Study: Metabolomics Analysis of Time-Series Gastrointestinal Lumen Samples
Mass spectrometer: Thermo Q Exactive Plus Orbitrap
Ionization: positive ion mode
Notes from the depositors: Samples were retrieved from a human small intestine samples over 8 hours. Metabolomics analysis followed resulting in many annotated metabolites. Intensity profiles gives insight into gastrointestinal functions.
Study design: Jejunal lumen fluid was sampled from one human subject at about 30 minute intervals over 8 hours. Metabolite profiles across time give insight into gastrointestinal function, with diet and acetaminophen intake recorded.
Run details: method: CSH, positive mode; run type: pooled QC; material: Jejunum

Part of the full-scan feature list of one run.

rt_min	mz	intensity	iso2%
3.05	341.3178	2.2e5	-
3.05	334.3109	2.2e5	-
3.05	340.3225	2.1e5	-
3.05	211.1703	1.2e6	-
3.05	209.1546	1.2e6	-
3.05	266.1738	1.1e6	-
3.05	175.1489	1.0e6	-
3.05	173.1333	9.0e5	-
3.05	221.1759	8.8e5	-
3.05	208.1706	8.8e5	-
3.05	181.1594	7.1e5	-
3.05	163.1488	6.9e5	-
3.05	227.2126	6.7e5	-
3.05	191.1437	6.3e5	-
3.05	220.1680	4.1e5	-
3.05	771.6492	4.1e5	-
3.05	565.2298	3.2e5	-
3.05	294.1688	2.9e5	-
3.05	222.1842	2.7e5	-
3.05	286.2388	2.5e5	-
3.05	209.1784	2.2e5	-
3.05	368.3167	2.1e5	-
3.05	686.5442	2.1e5	-
3.05	242.1218	2.0e5	-
3.05	336.2523	1.9e5	-
3.05	493.2298	1.7e5	-
3.05	196.1807	1.6e5	-
3.05	149.1331	1.5e5	-
3.06	497.2420	4.6e5	-
3.06	503.2587	3.1e5	-
3.06	752.6050	2.7e5	-
3.06	328.3226	2.4e5	-
3.06	507.3345	2.4e5	-
3.06	643.5654	2.1e5	-
3.07	713.6123	1.2e6	-
3.07	740.5492	1.1e6	-
3.07	253.2538	9.1e5	-
3.07	140.0688	7.9e5	-
3.07	580.4962	6.9e5	-
3.07	773.5487	6.0e5	-
